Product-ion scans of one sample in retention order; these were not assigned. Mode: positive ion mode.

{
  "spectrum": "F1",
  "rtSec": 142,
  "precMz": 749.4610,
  "masses": [70.065, 70.071, 70.074, 84.049, 86.100, 102.056, 115.092, 140.111, 167.117, 185.135, 186.140, 198.127, 199.186, 226.123, 296.173, 565.433, 606.289, 745.492],
  "heights": [11, 7, 8, 7, 14, 11, 23, 64, 15, 100, 10, 7, 8, 21, 8, 11, 10, 7]
}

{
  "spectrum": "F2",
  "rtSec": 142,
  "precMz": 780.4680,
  "masses": [70.069, 84.048, 102.059, 115.091, 119.049, 136.081, 140.113, 185.134, 186.138, 198.129, 226.127, 227.132, 247.119, 249.169, 296.171, 548.418, 549.428, 649.344],
  "heights": [16, 11, 10, 24, 5, 20, 47, 100, 7, 8, 21, 4, 9, 7, 6, 13, 4, 5]
}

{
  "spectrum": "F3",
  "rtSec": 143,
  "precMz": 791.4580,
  "masses": [70.068, 84.049, 85.054, 102.060, 115.089, 136.079, 140.113, 141.118, 167.122, 185.135, 186.137, 226.128, 296.170, 557.274, 595.334, 600.808, 653.886, 693.459],
  "heights": [8, 41, 9, 56, 11, 22, 61, 9, 8, 100, 14, 13, 9, 17, 22, 7, 7, 9]
}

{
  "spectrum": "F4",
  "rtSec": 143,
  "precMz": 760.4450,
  "masses": [70.069, 84.048, 86.102, 102.059, 116.130, 121.105, 140.111, 167.125, 185.135, 404.241, 448.710, 517.301, 517.330, 581.226, 596.834, 617.322, 680.386, 681.414],
  "heights": [30, 60, 30, 69, 12, 12, 100, 17, 81, 12, 12, 12, 15, 32, 13, 16, 13, 22]
}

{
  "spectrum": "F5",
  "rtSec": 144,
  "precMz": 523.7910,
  "masses": [81.072, 84.049, 91.057, 95.089, 107.052, 119.053, 136.080, 143.091, 145.085, 146.066, 147.051, 157.070, 167.051, 171.081, 188.079, 226.259, 233.097, 268.100],
  "heights": [12, 15, 16, 12, 17, 13, 97, 11, 13, 12, 11, 15, 14, 13, 18, 100, 16, 10]
}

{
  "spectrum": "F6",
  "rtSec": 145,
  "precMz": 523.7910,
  "masses": [81.073, 84.048, 87.061, 91.057, 107.052, 111.060, 119.051, 126.061, 136.082, 137.074, 146.063, 212.244, 226.258, 267.072, 268.099, 287.120, 365.127, 428.125],
  "heights": [16, 17, 15, 21, 23, 30, 19, 19, 100, 16, 23, 16, 93, 23, 28, 16, 16, 19]
}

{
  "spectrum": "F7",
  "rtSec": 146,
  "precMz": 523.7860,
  "masses": [85.048, 102.060, 107.053, 119.052, 136.081, 150.022, 181.065, 199.073, 205.100, 223.142, 226.260, 240.106, 250.098, 310.108, 378.323, 388.051, 425.815, 506.240],
  "heights": [15, 11, 25, 25, 100, 11, 14, 20, 15, 24, 65, 15, 16, 19, 11, 34, 15, 16]
}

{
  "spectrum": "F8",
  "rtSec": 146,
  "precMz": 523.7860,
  "masses": [74.063, 84.050, 91.054, 105.071, 125.077, 130.054, 136.080, 139.061, 153.072, 160.082, 161.095, 212.078, 226.262, 268.256, 283.132, 299.102, 327.305, 440.338],
  "heights": [16, 18, 13, 13, 13, 15, 100, 14, 16, 17, 16, 17, 33, 21, 18, 19, 14, 13]
}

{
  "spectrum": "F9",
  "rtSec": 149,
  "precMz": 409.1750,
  "masses": [102.039, 103.054, 105.073, 107.062, 130.068, 154.173, 167.076, 185.079, 185.110, 229.089, 290.865, 309.965, 338.859, 339.867, 350.816, 356.854, 394.207, 409.173],
  "heights": [2, 3, 3, 3, 8, 4, 5, 5, 3, 4, 5, 2, 11, 3, 3, 10, 4, 100]
}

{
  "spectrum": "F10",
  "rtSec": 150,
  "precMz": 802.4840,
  "masses": [70.071, 84.047, 86.099, 115.092, 136.082, 139.128, 140.110, 167.119, 185.133, 186.136, 226.128, 246.135, 247.115, 412.235, 549.259, 592.440, 620.327, 652.308],
  "heights": [19, 13, 11, 18, 34, 5, 48, 6, 100, 12, 31, 7, 5, 5, 7, 8, 15, 6]
}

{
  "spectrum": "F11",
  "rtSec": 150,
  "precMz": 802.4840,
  "masses": [70.070, 84.047, 86.101, 115.091, 135.097, 136.080, 137.085, 140.114, 167.125, 185.133, 202.096, 226.126, 247.114, 249.168, 264.136, 296.165, 373.197, 592.451],
  "heights": [17, 20, 19, 26, 8, 25, 7, 42, 8, 100, 7, 31, 12, 7, 8, 17, 7, 16]
}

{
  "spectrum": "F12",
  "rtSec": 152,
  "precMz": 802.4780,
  "masses": [84.049, 102.058, 115.094, 136.082, 140.109, 140.120, 167.125, 185.134, 198.125, 226.126, 227.135, 228.157, 263.147, 389.185, 493.316, 592.435, 674.342, 773.516],
  "heights": [15, 16, 22, 26, 34, 19, 19, 100, 15, 85, 13, 16, 17, 13, 14, 15, 14, 28]
}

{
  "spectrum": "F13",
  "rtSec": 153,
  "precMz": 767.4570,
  "masses": [84.050, 102.058, 140.111, 141.114, 185.134, 226.131, 227.121, 254.256, 356.292, 393.105, 432.267, 598.854, 631.336, 679.901, 696.411, 748.372, 758.952, 767.452],
  "heights": [24, 24, 83, 19, 100, 19, 21, 18, 20, 26, 35, 21, 17, 23, 17, 20, 17, 21]
}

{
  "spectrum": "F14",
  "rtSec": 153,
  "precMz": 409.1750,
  "masses": [91.061, 95.089, 97.075, 112.114, 120.080, 174.080, 217.166, 223.960, 225.971, 233.143, 278.001, 289.104, 307.033, 316.099, 338.876, 356.863, 368.827, 409.174],
  "heights": [7, 6, 5, 5, 7, 7, 6, 8, 5, 8, 8, 7, 10, 5, 6, 9, 7, 100]
}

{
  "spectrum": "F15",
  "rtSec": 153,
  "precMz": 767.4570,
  "masses": [72.083, 84.046, 102.060, 115.091, 140.113, 167.123, 185.136, 186.138, 198.133, 214.148, 226.119, 426.170, 468.258, 545.345, 547.374, 575.828, 705.380, 737.445],
  "heights": [13, 47, 28, 27, 79, 17, 100, 17, 19, 25, 16, 16, 19, 27, 18, 16, 15, 14]
}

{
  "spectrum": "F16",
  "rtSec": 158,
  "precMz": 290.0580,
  "masses": [105.037, 115.060, 129.040, 132.050, 133.034, 154.069, 160.044, 171.029, 172.043, 182.069, 189.005, 199.027, 210.062, 216.019, 217.015, 217.029, 229.032, 244.051],
  "heights": [12, 9, 7, 18, 15, 7, 9, 7, 9, 8, 10, 17, 24, 100, 8, 9, 7, 33]
}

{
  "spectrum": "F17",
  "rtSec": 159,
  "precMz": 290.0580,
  "masses": [105.038, 106.037, 127.059, 128.063, 132.051, 147.016, 160.044, 171.032, 172.045, 189.011, 210.063, 211.069, 216.018, 217.018, 218.018, 227.023, 244.051, 246.046],
  "heights": [18, 15, 14, 12, 31, 11, 14, 22, 13, 12, 31, 17, 100, 16, 8, 16, 60, 10]
}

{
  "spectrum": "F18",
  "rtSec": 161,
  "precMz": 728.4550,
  "masses": [84.047, 86.101, 102.059, 115.090, 169.137, 198.132, 199.136, 203.109, 226.123, 231.105, 243.119, 261.134, 263.188, 268.276, 391.253, 463.234, 631.452, 698.388],
  "heights": [21, 14, 30, 56, 15, 27, 9, 10, 100, 10, 23, 14, 10, 16, 24, 11, 10, 11]
}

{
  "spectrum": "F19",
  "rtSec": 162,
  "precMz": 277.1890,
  "masses": [91.055, 115.058, 123.050, 131.092, 132.909, 133.916, 149.914, 150.923, 159.120, 163.085, 167.922, 179.113, 180.113, 201.054, 217.163, 219.151, 235.179, 236.180],
  "heights": [12, 11, 17, 14, 20, 34, 21, 12, 10, 10, 30, 91, 12, 16, 11, 8, 100, 11]
}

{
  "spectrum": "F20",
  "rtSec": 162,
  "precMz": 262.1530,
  "masses": [145.091, 147.076, 172.082, 186.096, 187.104, 188.110, 202.131, 203.138, 232.107, 246.121, 247.124, 248.132, 262.153],
  "heights": [4, 6, 5, 18, 22, 8, 5, 17, 14, 100, 38, 5, 28]
}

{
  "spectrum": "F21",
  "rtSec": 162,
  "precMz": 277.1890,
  "masses": [105.074, 107.053, 123.049, 129.072, 131.092, 132.909, 133.913, 135.087, 149.911, 150.920, 163.079, 167.921, 179.113, 180.116, 217.164, 219.146, 235.177, 236.177],
  "heights": [7, 7, 14, 10, 8, 15, 25, 7, 12, 11, 10, 6, 100, 7, 15, 12, 91, 16]
}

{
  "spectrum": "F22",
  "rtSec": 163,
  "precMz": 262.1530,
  "masses": [146.101, 186.098, 187.104, 188.111, 202.131, 203.138, 206.086, 232.103, 246.120, 247.126, 262.152],
  "heights": [5, 13, 14, 5, 6, 15, 5, 14, 100, 32, 29]
}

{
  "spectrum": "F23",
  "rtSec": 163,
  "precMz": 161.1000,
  "masses": [77.043, 78.049, 91.058, 93.073, 102.050, 103.059, 104.063, 105.074, 115.060, 116.063, 117.073, 121.070, 127.059, 128.066, 131.054, 132.059, 145.071, 146.078],
  "heights": [38, 8, 44, 7, 9, 45, 7, 52, 40, 16, 25, 54, 33, 34, 100, 17, 62, 36]
}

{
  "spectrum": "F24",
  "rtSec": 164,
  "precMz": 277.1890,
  "masses": [91.058, 95.053, 107.053, 117.075, 123.048, 129.075, 131.090, 132.908, 133.917, 149.912, 150.921, 163.081, 179.113, 180.117, 217.165, 219.147, 235.177, 236.180],
  "heights": [9, 5, 5, 5, 13, 5, 12, 7, 10, 7, 7, 10, 100, 11, 13, 21, 91, 17]
}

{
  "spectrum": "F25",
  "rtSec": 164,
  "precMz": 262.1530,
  "masses": [146.102, 186.097, 187.105, 188.111, 203.137, 232.104, 246.120, 247.128, 248.130, 262.152],
  "heights": [5, 14, 17, 5, 15, 15, 100, 31, 4, 28]
}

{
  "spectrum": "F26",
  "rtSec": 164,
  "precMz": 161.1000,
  "masses": [77.042, 91.058, 92.062, 93.076, 103.059, 105.074, 115.059, 116.066, 117.075, 121.069, 127.060, 128.067, 129.075, 131.055, 132.058, 145.070, 146.077, 147.083],
  "heights": [47, 43, 6, 8, 47, 42, 42, 14, 19, 51, 36, 26, 6, 100, 15, 56, 33, 7]
}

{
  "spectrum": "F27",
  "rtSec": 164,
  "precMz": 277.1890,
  "masses": [123.049, 131.089, 132.911, 133.917, 149.912, 159.086, 161.102, 163.082, 179.113, 180.116, 217.167, 219.143, 235.176, 236.179],
  "heights": [8, 5, 6, 5, 7, 4, 4, 7, 100, 10, 6, 11, 99, 15]
}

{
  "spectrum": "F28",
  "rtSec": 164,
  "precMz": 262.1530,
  "masses": [186.097, 187.105, 203.137, 232.105, 246.120, 247.126, 262.152],
  "heights": [13, 16, 15, 14, 100, 35, 29]
}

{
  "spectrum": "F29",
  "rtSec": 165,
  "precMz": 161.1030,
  "masses": [77.042, 79.058, 91.058, 102.052, 103.058, 105.074, 115.058, 116.063, 117.075, 121.070, 127.058, 128.067, 131.054, 132.059, 133.106, 145.071, 146.077, 161.101],
  "heights": [43, 8, 48, 9, 49, 53, 42, 9, 29, 44, 30, 33, 100, 14, 8, 48, 38, 9]
}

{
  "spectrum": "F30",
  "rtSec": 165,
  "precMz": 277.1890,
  "masses": [91.058, 105.073, 107.053, 123.049, 129.073, 131.091, 133.916, 159.124, 161.098, 163.080, 179.113, 180.117, 217.166, 219.146, 235.178, 236.181],
  "heights": [9, 4, 5, 14, 6, 6, 8, 4, 4, 11, 100, 10, 8, 19, 100, 13]
}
